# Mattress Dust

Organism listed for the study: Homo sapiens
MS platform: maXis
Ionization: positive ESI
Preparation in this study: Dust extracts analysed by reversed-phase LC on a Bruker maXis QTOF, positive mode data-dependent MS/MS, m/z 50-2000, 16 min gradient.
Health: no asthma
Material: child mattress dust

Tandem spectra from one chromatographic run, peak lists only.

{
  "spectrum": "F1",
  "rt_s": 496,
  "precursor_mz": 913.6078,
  "mz": [133.086,177.114,910.663,913.607],
  "intensity": [1,1,1,100]
}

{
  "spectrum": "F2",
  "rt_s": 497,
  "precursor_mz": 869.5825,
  "mz": [869.581],
  "intensity": [100]
}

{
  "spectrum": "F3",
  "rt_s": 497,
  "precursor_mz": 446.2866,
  "mz": [133.087,144.077,177.113,333.186,377.214,421.251,443.277,443.778,444.282,446.286],
  "intensity": [3,2,3,2,1,1,6,5,2,100]
}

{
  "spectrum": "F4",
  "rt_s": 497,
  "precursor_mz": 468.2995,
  "mz": [144.076,166.090,177.111,233.074,289.164,333.190,465.289,465.794,466.292,468.299],
  "intensity": [4,2,4,3,2,4,8,4,3,100]
}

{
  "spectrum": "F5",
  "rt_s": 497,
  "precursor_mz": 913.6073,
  "mz": [177.113,825.555,913.606],
  "intensity": [1,1,100]
}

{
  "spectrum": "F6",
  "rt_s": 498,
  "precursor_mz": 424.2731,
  "mz": [133.087,207.058,277.096,324.326,325.332,399.750,421.263,421.765,422.266,424.272],
  "intensity": [6,3,4,63,3,3,7,13,7,100]
}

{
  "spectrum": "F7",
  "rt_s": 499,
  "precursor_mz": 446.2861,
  "mz": [133.086,144.076,333.189,401.165,443.271,443.339,443.777,444.274,444.336,446.285],
  "intensity": [3,3,3,3,6,3,7,3,4,100]
}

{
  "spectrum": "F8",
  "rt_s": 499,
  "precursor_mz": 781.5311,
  "mz": [781.531],
  "intensity": [100]
}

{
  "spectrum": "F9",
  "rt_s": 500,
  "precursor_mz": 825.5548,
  "mz": [737.502,825.554],
  "intensity": [1,100]
}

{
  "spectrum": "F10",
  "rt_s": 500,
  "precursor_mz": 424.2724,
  "mz": [324.326,421.259,421.763,422.269,424.270],
  "intensity": [96,16,25,13,100]
}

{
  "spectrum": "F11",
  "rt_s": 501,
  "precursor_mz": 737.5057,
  "mz": [737.505],
  "intensity": [100]
}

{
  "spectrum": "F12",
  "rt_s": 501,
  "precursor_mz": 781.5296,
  "mz": [781.528],
  "intensity": [100]
}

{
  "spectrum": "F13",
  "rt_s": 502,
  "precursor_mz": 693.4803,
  "mz": [693.480],
  "intensity": [100]
}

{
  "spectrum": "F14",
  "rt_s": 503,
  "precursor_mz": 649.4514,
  "mz": [649.453],
  "intensity": [100]
}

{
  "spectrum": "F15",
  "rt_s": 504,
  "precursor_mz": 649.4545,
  "mz": [649.454],
  "intensity": [100]
}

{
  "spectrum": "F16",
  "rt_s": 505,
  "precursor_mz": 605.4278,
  "mz": [605.428],
  "intensity": [100]
}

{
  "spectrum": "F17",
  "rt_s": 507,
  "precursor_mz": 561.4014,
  "mz": [561.401],
  "intensity": [100]
}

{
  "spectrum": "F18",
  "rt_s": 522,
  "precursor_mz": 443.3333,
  "mz": [311.295,312.298,313.303,325.312,443.333],
  "intensity": [100,23,5,5,54]
}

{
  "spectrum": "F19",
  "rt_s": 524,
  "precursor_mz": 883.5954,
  "mz": [385.180,883.593],
  "intensity": [5,100]
}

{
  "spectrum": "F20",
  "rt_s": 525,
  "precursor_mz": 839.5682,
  "mz": [839.569],
  "intensity": [100]
}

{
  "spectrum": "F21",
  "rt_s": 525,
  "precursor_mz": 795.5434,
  "mz": [795.542],
  "intensity": [100]
}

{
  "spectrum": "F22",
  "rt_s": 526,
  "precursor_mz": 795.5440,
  "mz": [795.544],
  "intensity": [100]
}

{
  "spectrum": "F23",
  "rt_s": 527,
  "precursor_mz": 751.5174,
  "mz": [750.552,751.517],
  "intensity": [2,100]
}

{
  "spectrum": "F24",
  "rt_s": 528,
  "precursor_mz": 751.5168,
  "mz": [751.517,751.666],
  "intensity": [100,1]
}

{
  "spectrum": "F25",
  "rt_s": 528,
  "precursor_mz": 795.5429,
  "mz": [795.541],
  "intensity": [100]
}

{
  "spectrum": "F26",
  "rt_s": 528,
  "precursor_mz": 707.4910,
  "mz": [707.490],
  "intensity": [100]
}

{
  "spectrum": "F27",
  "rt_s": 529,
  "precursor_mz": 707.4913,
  "mz": [707.491],
  "intensity": [100]
}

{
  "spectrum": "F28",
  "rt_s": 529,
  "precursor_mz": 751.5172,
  "mz": [751.516],
  "intensity": [100]
}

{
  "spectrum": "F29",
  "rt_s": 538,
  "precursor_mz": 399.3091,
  "mz": [311.294,312.299,399.308],
  "intensity": [23,6,100]
}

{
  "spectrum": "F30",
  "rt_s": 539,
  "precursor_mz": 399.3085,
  "mz": [311.295,312.297,399.308],
  "intensity": [19,5,100]
}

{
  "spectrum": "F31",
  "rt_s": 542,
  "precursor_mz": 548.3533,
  "mz": [133.087,177.113,377.213,548.352],
  "intensity": [5,3,3,100]
}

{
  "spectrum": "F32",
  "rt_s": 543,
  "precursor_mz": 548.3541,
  "mz": [133.086,144.075,177.111,548.352],
  "intensity": [4,5,3,100]
}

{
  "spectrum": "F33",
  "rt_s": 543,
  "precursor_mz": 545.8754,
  "mz": [144.077,166.092,177.112,289.165],
  "intensity": [40,42,100,43]
}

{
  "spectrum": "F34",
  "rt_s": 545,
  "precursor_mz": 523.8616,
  "mz": [133.088,144.077,166.089,177.111,333.187,377.214],
  "intensity": [100,51,68,73,61,93]
}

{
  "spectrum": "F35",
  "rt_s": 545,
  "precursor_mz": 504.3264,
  "mz": [133.088,221.132,333.185,377.211,501.316,501.817,504.326],
  "intensity": [7,4,4,4,4,6,100]
}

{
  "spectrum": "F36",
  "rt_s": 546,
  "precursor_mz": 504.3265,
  "mz": [133.087,177.112,289.158,311.299,333.189,377.210,421.190,501.334,501.820,504.326],
  "intensity": [3,4,3,4,2,3,5,3,7,100]
}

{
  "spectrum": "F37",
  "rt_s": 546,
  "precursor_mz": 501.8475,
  "mz": [133.085,144.076,166.089,177.111,188.104,311.291,333.186,421.196,421.241,439.207],
  "intensity": [74,69,52,100,49,38,81,46,37,38]
}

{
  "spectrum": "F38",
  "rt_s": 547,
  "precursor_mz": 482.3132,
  "mz": [144.080,177.113,482.313],
  "intensity": [5,4,100]
}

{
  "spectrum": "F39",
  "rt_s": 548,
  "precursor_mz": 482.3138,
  "mz": [133.086,144.077,162.990,177.114,333.189,480.303,482.315],
  "intensity": [4,4,4,3,5,3,100]
}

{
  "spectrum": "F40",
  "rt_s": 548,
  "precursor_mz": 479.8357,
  "mz": [133.086,162.989,177.114,221.138,437.232],
  "intensity": [100,53,82,95,57]
}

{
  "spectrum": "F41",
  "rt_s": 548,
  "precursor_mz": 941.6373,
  "mz": [427.207,941.637],
  "intensity": [4,100]
}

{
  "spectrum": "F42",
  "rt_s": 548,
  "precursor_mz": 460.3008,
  "mz": [133.088,177.117,271.195,359.244,421.200,457.293,460.301],
  "intensity": [9,8,9,10,11,7,100]
}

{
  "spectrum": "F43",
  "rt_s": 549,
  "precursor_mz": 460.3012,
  "mz": [133.087,144.077,177.114,359.246,421.189,457.302,460.300],
  "intensity": [7,4,6,10,5,8,100]
}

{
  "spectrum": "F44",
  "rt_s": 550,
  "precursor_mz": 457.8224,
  "mz": [133.085,144.078,166.092,339.327,352.355,353.364,377.216],
  "intensity": [69,64,76,67,78,62,100]
}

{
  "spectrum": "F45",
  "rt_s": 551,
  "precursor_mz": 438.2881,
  "mz": [435.273,438.287],
  "intensity": [11,100]
}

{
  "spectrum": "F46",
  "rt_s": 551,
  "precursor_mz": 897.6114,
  "mz": [894.642,897.612],
  "intensity": [3,100]
}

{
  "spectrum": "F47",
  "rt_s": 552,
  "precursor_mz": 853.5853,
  "mz": [853.585],
  "intensity": [100]
}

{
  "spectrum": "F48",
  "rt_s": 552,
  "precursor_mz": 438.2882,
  "mz": [203.176,438.286],
  "intensity": [12,100]
}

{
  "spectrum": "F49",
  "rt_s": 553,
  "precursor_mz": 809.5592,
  "mz": [133.088,809.559],
  "intensity": [1,100]
}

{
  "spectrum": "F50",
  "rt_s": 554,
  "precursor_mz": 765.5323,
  "mz": [765.531],
  "intensity": [100]
}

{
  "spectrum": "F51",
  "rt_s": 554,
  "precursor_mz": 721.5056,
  "mz": [721.506],
  "intensity": [100]
}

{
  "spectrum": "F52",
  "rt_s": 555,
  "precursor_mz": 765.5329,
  "mz": [765.397,765.532,765.676],
  "intensity": [1,100,1]
}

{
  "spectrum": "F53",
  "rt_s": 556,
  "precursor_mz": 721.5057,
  "mz": [283.259,721.505],
  "intensity": [1,100]
}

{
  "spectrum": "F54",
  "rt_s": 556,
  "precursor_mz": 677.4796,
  "mz": [675.460,677.480],
  "intensity": [1,100]
}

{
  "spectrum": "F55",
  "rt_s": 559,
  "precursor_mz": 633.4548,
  "mz": [633.353,633.454],
  "intensity": [1,100]
}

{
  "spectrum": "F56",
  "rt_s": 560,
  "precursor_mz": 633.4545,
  "mz": [633.454],
  "intensity": [100]
}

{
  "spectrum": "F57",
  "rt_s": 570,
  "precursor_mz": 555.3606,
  "mz": [133.092,144.075,166.089,199.136,333.185,377.215,439.332,555.360],
  "intensity": [6,5,6,6,5,6,6,100]
}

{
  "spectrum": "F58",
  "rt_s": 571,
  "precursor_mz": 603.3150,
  "mz": [325.214,483.363,484.367,523.354,603.315],
  "intensity": [3,12,3,3,100]
}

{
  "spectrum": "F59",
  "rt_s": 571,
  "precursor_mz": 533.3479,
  "mz": [177.111,333.191,533.349],
  "intensity": [8,5,100]
}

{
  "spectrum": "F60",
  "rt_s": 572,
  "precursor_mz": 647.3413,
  "mz": [527.387,528.397,647.339],
  "intensity": [8,3,100]
}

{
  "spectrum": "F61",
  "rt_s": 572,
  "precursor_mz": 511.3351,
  "mz": [133.086,177.116,289.164,511.335],
  "intensity": [11,5,5,100]
}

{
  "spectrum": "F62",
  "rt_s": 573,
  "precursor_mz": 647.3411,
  "mz": [527.392,647.340],
  "intensity": [10,100]
}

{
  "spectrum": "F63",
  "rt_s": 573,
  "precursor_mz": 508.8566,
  "mz": [133.085,144.078,166.090,177.116,188.103,333.187,377.220,421.234],
  "intensity": [71,90,69,59,61,61,100,67]
}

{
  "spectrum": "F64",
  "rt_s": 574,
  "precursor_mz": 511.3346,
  "mz": [133.089,144.078,177.110,333.197,511.334],
  "intensity": [6,8,6,7,100]
}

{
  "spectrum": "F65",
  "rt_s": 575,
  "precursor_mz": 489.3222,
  "mz": [133.086,177.113,333.188,377.217,489.321],
  "intensity": [6,5,8,5,100]
}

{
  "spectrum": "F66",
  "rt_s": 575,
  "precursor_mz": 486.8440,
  "mz": [133.085,188.103,333.186,481.265],
  "intensity": [83,92,77,100]
}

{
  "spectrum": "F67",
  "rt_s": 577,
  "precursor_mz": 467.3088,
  "mz": [281.246,309.277,467.308],
  "intensity": [6,7,100]
}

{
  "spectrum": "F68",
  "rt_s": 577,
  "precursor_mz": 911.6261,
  "mz": [911.501,911.626],
  "intensity": [8,100]
}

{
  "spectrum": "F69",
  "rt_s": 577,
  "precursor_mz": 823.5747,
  "mz": [823.441,823.573],
  "intensity": [32,100]
}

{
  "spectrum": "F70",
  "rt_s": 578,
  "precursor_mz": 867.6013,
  "mz": [863.642,867.602],
  "intensity": [2,100]
}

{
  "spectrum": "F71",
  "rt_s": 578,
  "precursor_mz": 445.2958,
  "mz": [445.295,445.791],
  "intensity": [100,41]
}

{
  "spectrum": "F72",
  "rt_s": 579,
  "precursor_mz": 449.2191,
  "mz": [449.221],
  "intensity": [100]
}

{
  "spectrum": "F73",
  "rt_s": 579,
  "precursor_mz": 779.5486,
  "mz": [184.077,779.549],
  "intensity": [3,100]
}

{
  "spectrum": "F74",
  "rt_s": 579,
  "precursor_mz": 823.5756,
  "mz": [823.441,823.574],
  "intensity": [10,100]
}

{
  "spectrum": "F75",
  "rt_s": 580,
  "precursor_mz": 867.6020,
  "mz": [867.470,867.600],
  "intensity": [4,100]
}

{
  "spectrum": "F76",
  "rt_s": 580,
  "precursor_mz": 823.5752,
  "mz": [823.444,823.574],
  "intensity": [2,100]
}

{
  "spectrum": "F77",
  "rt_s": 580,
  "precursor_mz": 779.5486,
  "mz": [779.420,779.547],
  "intensity": [9,100]
}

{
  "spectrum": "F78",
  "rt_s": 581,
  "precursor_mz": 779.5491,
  "mz": [133.086,779.548],
  "intensity": [2,100]
}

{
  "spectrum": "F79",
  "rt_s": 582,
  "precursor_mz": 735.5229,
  "mz": [735.399,735.521],
  "intensity": [2,100]
}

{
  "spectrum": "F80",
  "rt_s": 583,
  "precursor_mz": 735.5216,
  "mz": [184.070,735.521],
  "intensity": [2,100]
}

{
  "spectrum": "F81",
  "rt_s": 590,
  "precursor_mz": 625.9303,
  "mz": [133.088,144.080,177.113,283.264,284.275],
  "intensity": [100,43,85,89,46]
}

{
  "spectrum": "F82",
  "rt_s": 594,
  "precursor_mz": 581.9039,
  "mz": [133.086,144.079,177.111,283.264,377.215],
  "intensity": [100,49,56,46,47]
}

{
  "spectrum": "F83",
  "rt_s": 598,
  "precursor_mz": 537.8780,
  "mz": [133.085,144.076,177.113,377.215,479.350,497.281,498.284],
  "intensity": [33,33,35,33,31,100,54]
}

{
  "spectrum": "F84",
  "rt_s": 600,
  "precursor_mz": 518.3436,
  "mz": [144.081,177.113,375.209,377.213,515.390,516.394,518.343],
  "intensity": [5,6,3,3,59,48,100]
}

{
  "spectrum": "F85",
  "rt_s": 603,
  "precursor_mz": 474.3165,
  "mz": [251.045,471.363,472.367,474.317],
  "intensity": [7,52,37,100]
}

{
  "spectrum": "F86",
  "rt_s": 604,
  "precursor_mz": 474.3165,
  "mz": [133.086,177.109,333.185,437.234,471.362,472.370,474.316],
  "intensity": [7,5,5,5,17,6,100]
}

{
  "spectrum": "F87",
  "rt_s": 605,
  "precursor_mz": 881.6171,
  "mz": [133.086,881.617],
  "intensity": [2,100]
}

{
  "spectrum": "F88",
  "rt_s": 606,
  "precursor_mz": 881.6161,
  "mz": [881.468,881.616],
  "intensity": [2,100]
}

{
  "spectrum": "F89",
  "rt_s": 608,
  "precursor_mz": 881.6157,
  "mz": [877.665,881.617],
  "intensity": [3,100]
}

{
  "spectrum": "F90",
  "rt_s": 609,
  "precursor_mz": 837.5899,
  "mz": [837.590],
  "intensity": [100]
}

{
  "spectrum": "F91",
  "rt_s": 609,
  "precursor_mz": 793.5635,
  "mz": [793.564],
  "intensity": [100]
}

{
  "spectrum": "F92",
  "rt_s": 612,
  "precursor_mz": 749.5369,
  "mz": [749.538],
  "intensity": [100]
}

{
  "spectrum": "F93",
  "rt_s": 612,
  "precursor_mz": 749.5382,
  "mz": [133.088,749.538],
  "intensity": [1,100]
}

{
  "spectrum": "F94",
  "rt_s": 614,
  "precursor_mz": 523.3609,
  "mz": [481.252,523.359],
  "intensity": [6,100]
}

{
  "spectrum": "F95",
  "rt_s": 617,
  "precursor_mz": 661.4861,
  "mz": [659.456,661.486],
  "intensity": [1,100]
}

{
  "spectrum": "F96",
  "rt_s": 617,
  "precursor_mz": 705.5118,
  "mz": [309.281,705.512],
  "intensity": [3,100]
}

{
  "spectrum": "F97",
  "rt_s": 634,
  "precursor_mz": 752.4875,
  "mz": [133.086,144.075,177.111,752.489],
  "intensity": [6,8,8,100]
}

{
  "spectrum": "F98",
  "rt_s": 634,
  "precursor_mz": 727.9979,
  "mz": [177.114,188.103],
  "intensity": [95,100]
}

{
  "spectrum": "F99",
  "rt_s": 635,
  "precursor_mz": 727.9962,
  "mz": [133.088,144.081,166.092,177.115,221.143,377.219],
  "intensity": [60,100,64,56,45,57]
}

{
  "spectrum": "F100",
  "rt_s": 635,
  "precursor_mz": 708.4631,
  "mz": [133.085,144.077,309.280,310.281,311.298,312.303,323.260,706.603,708.462],
  "intensity": [9,9,13,5,5,5,10,9,100]
}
